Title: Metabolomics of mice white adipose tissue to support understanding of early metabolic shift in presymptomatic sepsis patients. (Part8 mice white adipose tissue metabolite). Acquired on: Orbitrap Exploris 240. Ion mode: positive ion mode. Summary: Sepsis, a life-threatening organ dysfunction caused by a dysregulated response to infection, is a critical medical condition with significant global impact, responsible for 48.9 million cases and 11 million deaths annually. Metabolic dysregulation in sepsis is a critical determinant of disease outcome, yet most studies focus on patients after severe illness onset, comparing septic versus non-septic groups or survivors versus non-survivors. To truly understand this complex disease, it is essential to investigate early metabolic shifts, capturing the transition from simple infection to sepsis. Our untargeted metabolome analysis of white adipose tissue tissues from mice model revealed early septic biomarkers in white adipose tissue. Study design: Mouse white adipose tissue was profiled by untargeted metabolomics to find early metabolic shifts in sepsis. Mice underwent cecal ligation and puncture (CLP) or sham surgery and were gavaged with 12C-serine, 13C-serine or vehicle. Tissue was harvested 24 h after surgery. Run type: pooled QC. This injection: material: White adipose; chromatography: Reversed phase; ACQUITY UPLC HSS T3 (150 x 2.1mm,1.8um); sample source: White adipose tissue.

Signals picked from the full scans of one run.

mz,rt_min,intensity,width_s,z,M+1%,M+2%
331.070,1.15,1.2e5,3,-,-,-
304.956,1.15,1.1e5,3,-,-,-
197.952,1.15,9.3e4,4,-,-,-
114.066,1.15,7.3e4,3,-,-,-
175.144,1.16,7.9e5,3,-,-,-
216.063,1.16,7.9e5,3,-,-,-
290.100,1.16,2.6e5,3,-,-,-
92.016,1.16,1.8e5,3,-,-,-
283.998,1.16,1.2e5,3,-,-,-
243.109,1.16,7.3e4,5,-,-,-
118.086,1.17,7.3e5,3,-,-,-
189.980,1.17,1.1e5,3,-,-,-
101.071,1.18,5.2e5,3,-,-,-
169.058,1.18,3.4e5,3,-,-,-
102.055,1.18,2.9e5,2,-,-,-
326.108,1.18,2.2e5,4,-,-,-
102.091,1.18,1.6e5,2,-,-,-
148.097,1.18,1.0e5,7,-,-,-
74.060,1.20,6.7e5,4,-,-,-
114.091,1.21,2.9e5,10,-,-,-
132.066,1.21,2.1e5,3,-,-,-
136.986,1.21,7.2e4,9,-,-,-
125.001,1.22,5.9e5,3,-,-,-
357.027,1.22,3.3e5,3,-,-,-
348.006,1.22,2.7e5,3,-,-,-
124.998,1.22,2.2e5,3,-,-,-
71.073,1.22,1.8e5,3,-,-,-
247.058,1.22,1.7e5,4,-,-,-
76.076,1.22,1.5e5,3,-,-,-
98.985,1.22,1.3e5,3,-,-,-
115.963,1.22,1.2e5,15,-,-,-
71.074,1.22,1.2e5,5,-,-,-
98.983,1.22,1.1e5,3,-,-,-
75.969,1.22,7.0e4,8,-,-,-
170.092,1.23,6.9e5,3,-,-,-
358.035,1.23,6.0e5,3,-,-,-
102.055,1.23,5.7e5,3,-,-,-
262.104,1.23,5.1e5,3,-,-,-
140.143,1.23,3.5e5,3,-,-,-
198.124,1.23,3.0e5,3,-,-,-
106.086,1.23,2.7e5,3,-,-,-
306.088,1.23,2.5e5,3,-,-,-
180.087,1.23,2.4e5,5,-,-,-
85.028,1.23,1.1e5,3,-,-,-
322.879,1.23,9.1e4,4,-,-,-
176.116,1.23,9.0e4,3,-,-,-
175.988,1.23,8.5e4,15,-,-,-
121.954,1.23,7.8e4,14,-,-,-
104.071,1.24,6.8e5,5,-,-,-
198.097,1.24,5.2e5,3,-,-,-
86.060,1.24,1.9e5,3,-,-,-
203.053,1.25,7.3e5,5,-,-,-
160.097,1.25,3.0e5,2,-,-,-
132.102,1.25,1.4e5,10,-,-,-
148.114,1.26,3.4e5,3,-,-,-
90.091,1.27,1.8e5,3,-,-,-
227.114,1.27,1.8e5,3,-,-,-
122.027,1.27,1.3e5,3,-,-,-
105.104,1.28,7.7e5,3,-,-,-
73.969,1.28,4.2e5,15,-,-,-
140.068,1.28,1.6e5,4,-,-,-
156.042,1.28,1.1e5,4,-,-,-
72.937,1.28,9.6e4,13,-,-,-
505.830,1.28,7.2e4,3,-,-,-
150.112,1.29,1.0e5,3,-,-,-
308.900,1.29,6.9e4,7,-,-,-
159.076,1.30,2.4e5,3,-,-,-
176.103,1.30,2.1e5,3,-,-,-
313.310,1.30,2.0e5,319,-,-,-
119.959,1.30,1.8e5,19,-,-,-
264.873,1.30,1.2e5,7,-,-,-
263.889,1.30,8.3e4,7,-,-,-
239.149,1.30,7.4e4,15,-,-,-
217.082,1.30,7.1e4,3,-,-,-
241.130,1.32,7.0e5,3,1,9,-
233.063,1.32,8.8e4,4,-,-,-
159.946,1.32,8.4e4,7,-,-,-
166.053,1.32,7.5e4,3,-,-,-
146.937,1.32,7.4e4,11,-,-,-
168.087,1.33,3.8e5,3,-,-,-
146.081,1.33,1.8e5,4,-,-,-
133.050,1.33,1.2e5,3,-,-,-
189.016,1.33,8.9e4,2,-,-,-
151.096,1.33,7.4e4,4,-,-,-
132.066,1.33,7.0e4,3,-,-,-
138.055,1.34,4.8e5,3,-,-,-
168.066,1.34,4.2e5,3,-,-,-
260.053,1.34,3.8e5,3,-,-,-
222.097,1.34,2.8e5,3,-,-,-
126.055,1.34,2.0e5,3,-,-,-
150.076,1.34,1.6e5,3,-,-,-
177.087,1.34,1.1e5,3,-,-,-
131.118,1.34,7.2e4,4,-,-,-
104.071,1.37,7.0e5,4,-,-,-
87.044,1.37,4.3e5,3,-,-,-
86.060,1.37,2.8e5,5,-,-,-
292.904,1.37,1.4e5,4,-,-,-
192.979,1.38,8.4e5,3,-,-,-
193.151,1.38,4.8e5,3,-,-,-
114.055,1.38,1.5e5,6,-,-,-
111.148,1.39,7.8e5,3,-,-,-
203.086,1.39,7.7e5,4,-,-,-
66.116,1.39,2.8e5,3,-,-,-
68.130,1.39,2.7e5,3,-,-,-
118.943,1.39,2.1e5,37,-,-,-
68.129,1.39,1.6e5,3,-,-,-
66.115,1.39,1.6e5,3,-,-,-
85.028,1.41,6.8e5,4,-,-,-
163.110,1.41,5.7e5,3,-,-,-
140.070,1.41,1.4e5,4,-,-,-
137.970,1.41,1.0e5,5,-,-,-
188.176,1.42,2.8e5,3,-,-,-
247.042,1.43,8.2e5,3,-,-,-
224.076,1.44,2.8e5,3,-,-,-
189.039,1.44,2.2e5,3,-,-,-
242.087,1.44,1.9e5,3,-,-,-
263.016,1.44,1.2e5,3,-,-,-
158.962,1.44,1.0e5,14,-,-,-
235.092,1.44,8.1e4,3,-,-,-
114.091,1.45,3.8e5,8,-,-,-
165.076,1.45,1.2e5,3,-,-,-
144.066,1.46,3.9e5,4,-,-,-
360.150,1.46,2.4e5,5,-,-,-
126.055,1.46,2.2e5,4,-,-,-
161.092,1.46,1.4e5,3,-,-,-
325.113,1.46,1.1e5,5,-,-,-
278.128,1.46,9.7e4,3,-,-,-
168.066,1.47,4.5e5,3,1,9,-
162.076,1.47,2.8e5,3,-,-,-
260.053,1.47,2.6e5,3,-,-,-
215.995,1.47,2.2e5,2,-,-,-
465.169,1.47,1.8e5,2,-,-,-
252.144,1.47,1.3e5,3,-,-,-
132.102,1.47,1.2e5,5,-,-,-
189.135,1.50,2.3e5,2,-,-,-
120.066,1.50,2.2e5,3,-,-,-
150.076,1.50,8.4e4,2,-,-,-
80.049,1.51,3.0e5,22,-,-,-
173.042,1.51,2.8e5,2,-,-,-
191.103,1.51,2.7e5,3,-,-,-
168.087,1.51,1.3e5,4,-,-,-
176.128,1.52,7.0e5,3,-,-,-
111.055,1.52,1.8e5,2,-,-,-
224.113,1.53,3.8e5,3,-,-,-
206.102,1.53,8.5e4,3,-,-,-
73.969,1.54,3.4e5,4,-,-,-
345.078,1.54,2.7e5,2,-,-,-
136.048,1.54,1.0e5,3,-,-,-
192.123,1.54,7.7e4,3,-,-,-
332.147,1.55,7.2e5,2,-,-,-
189.135,1.55,7.2e5,3,1,9,-
162.956,1.55,6.8e5,3,-,-,-
286.105,1.55,4.4e5,2,-,-,-
147.076,1.55,4.3e5,3,-,-,-
134.027,1.55,3.3e5,2,-,-,-
219.098,1.55,3.1e5,2,-,-,-
163.940,1.55,2.9e5,3,-,-,-
100.076,1.55,2.7e5,3,-,-,-
143.082,1.55,2.6e5,2,-,-,-
252.144,1.55,2.5e5,4,-,-,-
87.044,1.55,2.4e5,3,-,-,-
246.181,1.55,2.3e5,3,-,-,-
134.961,1.55,2.1e5,24,-,-,-
232.001,1.55,2.1e5,3,-,-,-
119.959,1.55,1.7e5,10,-,-,-
102.055,1.55,1.7e5,3,-,-,-
316.058,1.55,1.3e5,2,-,-,-
88.022,1.55,1.2e5,3,-,-,-
249.156,1.55,1.1e5,3,-,-,-
154.059,1.55,1.0e5,4,-,-,-
148.060,1.55,9.7e4,3,-,-,-
72.961,1.55,9.6e4,11,-,-,-
322.879,1.55,8.4e4,12,-,-,-
127.050,1.55,8.4e4,3,-,-,-
87.055,1.55,7.7e4,3,-,-,-
112.087,1.55,7.4e4,3,-,-,-
112.050,1.55,6.8e4,3,-,-,-
276.192,1.56,6.7e5,2,-,-,-
172.992,1.56,2.1e5,27,-,-,-
201.087,1.56,2.0e5,4,-,-,-
188.128,1.56,6.9e4,3,-,-,-
260.197,1.58,1.7e5,3,-,-,-
215.016,1.59,4.1e5,3,1,9,-
169.097,1.59,7.7e4,3,-,-,-
165.076,1.59,6.9e4,5,-,-,-
73.969,1.61,2.8e5,36,-,-,-
114.091,1.61,2.7e5,15,-,-,-
521.106,1.61,1.7e5,3,-,-,-
252.078,1.61,1.0e5,3,-,-,-
523.104,1.61,1.0e5,3,-,-,-
284.089,1.62,4.6e5,4,1,9,-
292.018,1.62,2.3e5,4,1,13,48
132.102,1.62,1.3e5,7,-,-,-
277.103,1.62,1.1e5,3,-,-,-
99.044,1.62,7.0e4,7,-,-,-
161.092,1.65,7.1e5,3,1,7,-
144.066,1.65,6.6e5,3,1,7,-
84.044,1.65,2.5e5,17,-,-,-
116.107,1.65,1.2e5,4,-,-,-
90.091,1.65,1.0e5,5,-,-,-
175.108,1.66,8.6e4,4,-,-,-
163.060,1.67,9.9e4,4,-,-,-
217.068,1.69,1.1e5,4,-,-,-
89.964,1.70,6.5e5,58,-,-,-
188.115,1.70,2.5e5,4,2,19,-
375.224,1.70,1.9e5,4,1,17,-
248.113,1.73,3.8e5,4,1,12,-
141.066,1.73,2.4e5,3,-,-,-
127.073,1.75,4.1e5,4,-,-,-
462.825,1.77,1.4e5,12,1,21,18
198.087,1.77,1.1e5,3,-,-,-
484.828,1.77,8.3e4,26,1,18,-
187.108,1.78,2.2e5,4,-,-,-
232.129,1.78,1.2e5,4,-,-,-
317.193,1.78,1.0e5,3,-,-,-
216.140,1.80,2.5e5,3,-,-,-
360.224,1.80,9.0e4,4,-,-,-
400.800,1.80,7.9e4,28,-,-,-
229.118,1.81,8.9e4,4,-,-,-
123.055,1.82,4.0e5,4,-,-,-
324.059,1.82,2.1e5,3,-,-,-
112.051,1.82,7.4e4,5,-,-,-
255.098,1.83,4.7e5,4,1,12,-
218.011,1.83,2.0e5,4,-,-,-
116.107,1.83,8.6e4,4,-,-,-
160.133,1.83,8.6e4,4,-,-,-
208.154,1.84,8.8e4,3,-,-,-
389.104,1.84,8.6e4,3,-,-,-
177.087,1.85,7.4e4,3,-,-,-
104.071,1.87,3.1e5,4,-,-,-
119.959,1.88,1.5e5,17,-,-,-
144.048,1.88,1.1e5,3,-,-,-
159.013,1.88,1.1e5,42,-,-,-
431.818,1.88,7.6e4,15,-,-,-
256.275,1.89,5.8e5,3,-,-,-
325.043,1.89,4.7e5,3,1,12,-
167.091,1.89,3.7e5,19,1,6,-
140.143,1.89,3.1e5,3,-,-,-
173.165,1.89,1.6e5,3,-,-,-
282.290,1.89,1.2e5,3,-,-,-
97.028,1.89,1.2e5,5,-,-,-
395.411,1.89,9.6e4,3,-,-,-
245.113,1.89,8.8e4,3,-,-,-
205.118,1.90,3.7e5,3,1,11,-
267.137,1.90,3.6e5,3,-,-,-
114.091,1.90,3.1e5,6,-,-,-
246.156,1.90,1.1e5,2,-,-,-
274.187,1.92,5.1e5,3,-,-,-
131.118,1.92,2.2e5,4,-,-,-
134.081,1.92,1.9e5,3,-,-,-
74.060,1.92,1.3e5,167,-,-,-
116.071,1.93,8.3e5,4,1,8,-
119.959,1.93,1.6e5,17,-,-,-
185.128,1.93,9.3e4,8,-,-,-
130.050,1.94,7.2e5,4,1,5,-
84.044,1.94,4.1e5,14,1,6,-
114.091,1.94,3.1e5,11,-,-,-
132.958,1.94,2.9e5,43,-,-,-
97.076,1.94,1.0e5,46,-,-,-
76.039,1.95,9.7e4,3,-,-,-
173.092,1.95,8.5e4,4,-,-,-
145.050,1.96,3.1e5,5,1,6,-
180.087,1.96,2.8e5,4,-,-,-
163.060,1.96,1.2e5,4,-,-,-
127.039,1.96,7.4e4,4,-,-,-
85.028,1.97,1.5e5,4,-,-,-
223.148,1.97,7.8e4,4,-,-,-
195.086,1.97,6.9e4,4,-,-,-
205.101,2.00,6.1e5,4,1,9,4
104.963,2.00,7.8e4,50,-,-,-
130.086,2.01,2.5e5,4,1,7,-
231.170,2.02,1.5e5,4,-,-,-
388.230,2.04,1.2e5,4,-,-,-
282.883,2.04,9.3e4,30,-,-,-
233.149,2.04,7.7e4,3,-,-,-
264.873,2.05,2.7e5,30,-,-,-
263.889,2.05,2.2e5,30,-,-,-
150.969,2.06,1.7e5,43,-,-,-
162.076,2.07,5.0e5,4,1,9,-
144.066,2.07,3.5e5,4,1,7,-
189.073,2.09,2.8e5,8,1,6,-
115.050,2.09,8.1e4,4,-,-,-
190.964,2.10,5.0e5,4,1,4,5
308.899,2.10,1.7e5,6,1,12,10
162.969,2.10,1.3e5,4,-,-,-
144.958,2.10,1.1e5,4,-,-,-
307.915,2.10,8.7e4,5,-,-,-
233.113,2.11,2.4e5,4,1,8,-
80.049,2.15,5.9e5,12,-,-,-
176.984,2.16,1.4e5,3,-,-,-
161.130,2.16,7.0e4,4,-,-,-
178.144,2.17,5.9e5,4,1,7,-
114.091,2.17,2.7e5,5,-,-,-
189.123,2.17,8.6e4,5,-,-,-
219.134,2.21,2.5e5,4,1,12,-
114.091,2.23,2.6e5,8,-,-,-
159.969,2.23,7.0e4,8,-,-,-
112.051,2.24,2.5e5,5,-,-,-
141.959,2.24,1.6e5,6,-,-,-
185.185,2.26,8.5e4,5,-,-,-
158.118,2.28,5.4e5,4,1,8,-
119.959,2.29,1.2e5,14,-,-,-
186.112,2.29,9.5e4,4,-,-,-
133.032,2.33,6.8e5,4,1,6,4
104.053,2.33,4.6e5,4,-,-,-
249.983,2.33,8.7e4,4,-,-,-
114.091,2.36,2.5e5,6,-,-,-
84.044,2.36,1.9e5,14,-,-,-
89.964,2.39,6.9e5,20,-,-,-
274.187,2.41,1.5e5,4,1,14,-
79.956,2.41,1.1e5,7,-,-,-
85.028,2.44,3.2e5,3,-,-,-
119.959,2.44,1.6e5,97,-,-,-
97.076,2.44,1.1e5,16,-,-,-
205.121,2.46,1.2e5,5,-,-,-
145.049,2.47,4.1e5,4,1,6,-
141.066,2.47,7.6e4,4,-,-,-
114.091,2.48,2.7e5,4,-,-,-
362.010,2.48,1.4e5,4,1,16,-
179.048,2.48,9.9e4,4,-,-,-
161.092,2.48,9.6e4,4,-,-,-
192.159,2.51,8.9e4,5,-,-,-
84.044,2.63,3.7e5,13,1,5,-
114.091,2.64,2.7e5,53,-,-,-
86.096,2.67,2.5e5,6,-,-,-
135.969,2.69,4.3e5,94,1,3,-
90.948,2.69,8.3e4,111,-,-,-
260.197,2.73,1.6e5,5,1,13,-
229.155,2.74,2.0e5,6,1,12,-
257.247,2.75,1.7e5,292,-,-,-
79.956,2.77,1.2e5,87,-,-,-
462.825,2.79,1.3e5,109,1,21,18
124.039,2.82,1.9e5,4,-,-,-
146.092,2.83,3.6e5,5,1,6,-
187.058,2.85,1.2e5,4,-,-,-
133.050,2.85,9.6e4,5,-,-,-
150.076,2.85,6.9e4,5,-,-,-
192.159,2.93,1.6e5,5,1,9,-
247.129,3.04,2.0e5,5,1,13,-
189.123,3.08,3.2e5,5,1,11,-
115.963,3.09,1.1e5,220,-,-,-
204.087,3.10,2.3e5,5,1,7,-
186.076,3.10,1.0e5,6,1,11,-
281.899,3.15,9.4e4,113,-,-,-
212.113,3.17,9.1e4,5,-,-,-
282.883,3.22,1.3e5,111,-,-,-
306.159,3.26,1.1e5,5,1,12,-
484.828,3.28,1.2e5,88,1,18,-
139.050,3.33,2.7e5,5,1,7,-
266.075,3.33,1.2e5,6,-,-,-
487.178,3.34,3.2e5,4,1,23,-
246.145,3.49,7.4e4,5,-,-,-
152.057,3.53,1.8e5,5,-,-,-
175.108,3.55,7.8e4,5,-,-,-
107.070,3.57,2.7e5,5,1,4,-
89.060,3.57,1.8e5,7,-,-,-
136.062,3.68,3.5e5,6,1,5,-
177.956,3.69,1.7e5,129,-,-,-
318.792,3.69,7.9e4,109,-,-,-
263.889,3.70,2.8e5,112,1,8,-
136.953,3.70,7.2e4,102,-,-,-
186.058,3.75,1.1e5,7,1,9,-
246.145,3.78,9.0e4,6,-,-,-
87.044,3.78,7.7e4,7,-,-,-
232.027,3.84,1.1e5,5,-,-,-
69.070,3.84,7.4e4,6,-,-,-
99.080,3.85,1.5e5,6,-,-,-
114.055,3.86,9.0e4,10,-,-,-
252.897,3.86,7.6e4,111,-,-,-
80.049,3.89,5.6e5,93,-,-,-
218.139,3.90,4.3e5,6,1,11,-
114.091,3.93,2.5e5,37,-,-,-
89.964,3.95,8.0e5,109,-,-,-
264.873,3.95,3.3e5,111,-,-,-
142.164,3.95,2.8e5,2,-,-,-
176.972,3.96,2.3e5,195,-,-,-
72.937,3.96,7.0e4,174,-,-,-
73.969,3.99,2.9e5,88,-,-,-
95.153,3.99,2.2e5,2,-,-,-
375.235,3.99,1.1e5,6,1,17,-
360.025,4.01,7.9e4,7,-,-,-
242.089,4.02,7.0e5,5,1,8,12
477.391,4.02,2.9e5,4,-,-,-
478.398,4.02,1.7e5,3,1,18,-
337.241,4.02,1.7e5,3,1,13,20
383.247,4.02,1.5e5,3,1,20,-
532.317,4.02,1.2e5,3,2,51,-
382.239,4.02,1.1e5,5,-,-,-
618.548,4.02,1.1e5,3,1,30,-
164.147,4.02,1.1e5,5,-,-,-
531.815,4.02,9.5e4,3,-,-,-
287.087,4.02,9.3e4,6,-,-,-
813.624,4.02,8.2e4,3,1,57,-
483.172,4.02,6.9e4,4,-,-,-
476.384,4.03,1.0e5,4,-,-,-
189.123,4.03,9.3e4,5,-,-,-
359.041,4.03,9.3e4,6,-,-,-
143.162,4.03,8.0e4,5,-,-,-
241.083,4.05,1.2e5,6,-,-,-
140.152,4.06,2.9e5,6,-,-,-
